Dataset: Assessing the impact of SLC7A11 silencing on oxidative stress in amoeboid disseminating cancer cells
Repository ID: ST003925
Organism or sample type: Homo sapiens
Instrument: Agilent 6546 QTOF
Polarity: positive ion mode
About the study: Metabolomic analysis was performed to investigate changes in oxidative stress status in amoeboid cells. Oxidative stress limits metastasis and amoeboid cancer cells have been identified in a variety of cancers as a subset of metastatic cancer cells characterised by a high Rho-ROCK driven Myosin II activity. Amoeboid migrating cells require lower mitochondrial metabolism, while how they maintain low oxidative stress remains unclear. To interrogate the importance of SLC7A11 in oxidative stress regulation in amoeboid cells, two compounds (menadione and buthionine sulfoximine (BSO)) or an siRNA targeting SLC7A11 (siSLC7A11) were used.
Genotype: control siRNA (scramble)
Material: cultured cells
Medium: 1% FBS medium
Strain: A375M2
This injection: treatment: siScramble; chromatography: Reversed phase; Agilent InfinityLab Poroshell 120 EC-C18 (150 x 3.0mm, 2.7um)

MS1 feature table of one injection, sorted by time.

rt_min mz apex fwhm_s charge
8.38 1064.212 9.8e3 16 1
8.38 561.195 9.1e3 12 1
8.38 295.073 8.0e3 14 -
8.38 418.110 7.5e3 14 -
8.38 1496.339 7.3e3 14 1
8.38 601.332 7.0e3 9 -
8.38 1497.318 7.0e3 13 1
8.38 433.074 6.9e3 7 -
8.38 295.128 6.4e3 11 -
8.38 1181.295 5.6e3 6 -
8.38 1188.789 5.3e3 13 1
8.38 1316.362 5.1e3 13 2
8.38 471.205 5.1e3 17 -
8.39 1335.343 1.8e4 15 1
8.39 537.184 1.2e4 11 1
8.39 213.535 8.8e3 12 -
8.39 114.000 8.4e3 15 -
8.39 259.037 8.4e3 12 -
8.39 1316.374 6.6e3 11 2
8.39 162.021 6.5e3 16 -
8.39 1496.356 6.3e3 7 -
8.39 140.016 6.0e3 13 -
8.41 1473.360 2.1e4 15 1
8.41 438.092 1.1e4 18 -
8.41 181.060 9.3e3 16 -
8.41 433.426 9.0e3 7 3
8.41 433.448 7.5e3 3 2
8.41 187.053 7.3e3 14 -
8.41 1397.361 6.3e3 13 -
8.41 1405.348 5.4e3 12 -
8.41 306.130 4.9e3 14 -
8.43 313.084 2.2e4 15 1
8.43 230.047 2.0e4 15 -
8.43 258.090 1.9e4 15 -
8.43 1319.375 1.7e4 15 1
8.43 1297.898 1.6e4 11 1
8.43 259.074 1.5e4 15 -
8.43 433.410 1.5e4 15 3
8.43 239.084 1.4e4 15 -
8.43 1513.460 1.4e4 6 2
8.43 433.486 1.3e4 14 -
8.43 433.436 1.3e4 14 2
8.43 129.065 1.3e4 13 -
8.43 433.509 9.3e3 14 -
8.43 1515.458 8.7e3 10 -
8.43 129.995 8.2e3 14 -
8.43 145.060 7.7e3 13 -
8.43 441.331 7.7e3 5 -
8.43 126.062 7.3e3 15 -
8.43 136.039 6.7e3 16 -
8.43 1308.393 6.1e3 12 2
8.43 1316.862 6.0e3 11 1
8.43 1525.945 5.1e3 11 -
8.43 1524.447 5.1e3 8 2
8.43 179.048 4.9e3 12 -
8.44 1514.459 2.0e4 8 1
8.44 160.042 1.8e4 16 -
8.44 128.034 1.6e4 15 -
8.44 827.930 1.3e4 6 -
8.44 1300.397 1.2e4 12 1
8.44 1385.375 9.8e3 12 2
8.44 231.043 9.4e3 14 -
8.44 709.940 9.0e3 7 -
8.44 433.586 8.9e3 13 3
8.44 1308.881 8.5e3 12 2
8.44 433.536 8.4e3 14 1
8.44 183.058 8.1e3 8 -
8.44 436.182 8.1e3 15 -
8.44 867.329 7.8e3 12 1
8.44 827.756 7.3e3 8 3
8.44 185.038 6.9e3 15 -
8.44 1601.435 6.3e3 11 2
8.44 1308.383 6.1e3 13 2
8.44 433.628 6.0e3 9 -
8.44 213.068 5.9e3 13 -
8.44 433.665 5.7e3 13 3
8.44 993.313 5.6e3 8 -
8.44 828.090 5.3e3 7 3
8.44 172.042 5.2e3 14 -
8.44 433.715 5.0e3 13 -
8.46 904.217 2.4e4 16 -
8.46 709.797 1.0e4 6 -
8.46 710.083 7.7e3 10 -
8.46 156.011 7.1e3 14 -
8.46 828.264 7.1e3 7 -
8.46 110.060 6.4e3 18 -
8.46 433.688 5.5e3 13 -
8.46 188.037 5.2e3 15 -
8.46 377.119 5.2e3 14 -
8.46 1396.867 5.2e3 13 2
8.46 352.096 5.1e3 9 -
8.46 433.977 5.0e3 14 -
8.48 340.095 2.2e4 15 1
8.48 233.058 1.1e4 15 -
8.48 108.044 9.2e3 16 -
8.48 410.098 8.6e3 18 1
8.48 1497.333 6.8e3 11 -
8.48 229.063 6.0e3 13 -
8.48 531.191 5.4e3 7 -
8.48 433.561 5.2e3 7 -
8.48 1601.453 4.9e3 12 1
8.49 1513.308 4.9e3 12 -
8.51 1063.210 2.4e4 16 -
8.51 369.212 1.6e4 7 -
8.51 1065.193 1.4e4 15 1
8.51 1495.339 1.0e4 15 -
8.51 1475.360 9.2e3 14 -
8.51 536.270 6.8e3 5 -
8.51 433.643 6.6e3 14 -
8.51 342.041 5.1e3 18 -
8.53 530.190 2.1e4 8 -
8.53 1101.157 1.1e4 8 -
8.53 326.077 1.0e4 18 -
8.53 1217.191 7.2e3 15 1
8.53 1255.139 6.8e3 16 1
8.53 925.193 6.8e3 7 -
8.53 1117.122 6.4e3 16 -
8.53 437.108 5.9e3 16 -
8.53 1087.173 5.3e3 7 -
8.53 1241.156 5.1e3 8 -
8.53 121.991 5.1e3 8 -
8.53 1103.146 5.0e3 5 -
8.54 277.079 2.6e4 6 -
8.54 823.010 1.7e4 7 1
8.54 197.989 1.5e4 19 -
8.54 684.994 1.1e4 6 -
8.54 809.021 7.5e3 8 -
8.54 632.073 7.2e3 8 -
8.54 655.045 7.2e3 8 -
8.54 846.968 5.8e3 7 -
8.54 1239.170 5.0e3 16 -
8.56 653.062 1.9e4 6 -
8.56 669.027 1.7e4 6 1
8.56 844.991 1.2e4 5 -
8.56 807.040 7.8e3 6 -
8.56 493.067 7.2e3 7 -
8.56 829.024 7.1e3 5 -
8.56 860.958 6.6e3 6 -
8.56 691.009 5.7e3 5 -
8.56 866.969 5.0e3 5 -
8.58 384.771 2.3e4 7 2
8.58 144.065 1.3e4 6 -
8.58 141.102 1.0e4 5 -
8.58 499.082 7.4e3 5 -
8.58 675.043 6.1e3 7 -
8.58 116.034 5.9e3 13 -
8.58 585.372 5.8e3 5 -
8.58 397.305 5.1e3 5 -
8.59 102.091 5.3e3 8 -
8.61 321.151 7.4e3 9 -
8.61 102.943 6.9e3 23 -
8.63 200.928 2.1e4 26 -
8.63 298.096 1.3e4 6 -
8.63 126.936 7.2e3 21 -
8.63 198.918 6.4e3 21 -
8.63 119.035 4.9e3 7 -
8.64 140.950 1.2e4 25 -
8.64 374.903 1.2e4 26 1
8.64 158.968 7.7e3 27 -
8.64 230.889 6.3e3 26 -
8.64 588.832 5.2e3 8 -
8.64 352.338 5.2e3 24 -
8.66 239.966 9.8e3 25 -
8.66 136.931 7.9e3 22 -
8.66 200.937 5.4e3 26 -
8.66 121.050 5.0e3 24 -
8.68 198.940 2.5e4 24 -
8.68 428.828 2.4e4 25 -
8.68 302.891 1.8e4 26 -
8.68 278.906 1.5e4 26 -
8.68 144.101 1.5e4 12 -
8.68 196.916 1.2e4 26 -
8.68 116.089 9.1e3 21 -
8.68 320.851 6.4e3 22 -
8.68 236.909 6.4e3 16 -
8.68 612.783 5.3e3 18 -
8.69 228.923 1.0e4 24 -
8.69 362.757 7.4e3 6 2
8.69 233.168 5.6e3 11 -
8.69 200.900 4.9e3 24 -
8.71 275.109 1.4e4 10 -
8.71 226.897 5.7e3 22 -
8.73 827.919 2.0e4 6 3
8.73 710.218 1.9e4 6 -
8.73 709.933 1.8e4 8 -
8.73 709.790 1.4e4 7 -
8.73 710.362 1.3e4 6 -
8.73 827.750 1.2e4 4 1
8.73 993.702 1.1e4 5 -
8.73 993.500 1.0e4 6 -
8.73 282.892 8.9e3 21 1
8.73 118.927 7.5e3 23 -
8.73 993.303 7.1e3 6 1
8.73 993.899 6.9e3 7 -
8.73 709.646 6.4e3 8 -
8.73 857.411 5.9e3 7 -
8.73 994.105 5.9e3 5 -
8.73 709.654 5.9e3 5 -
8.73 710.504 4.9e3 8 -
8.74 710.076 2.7e4 5 -
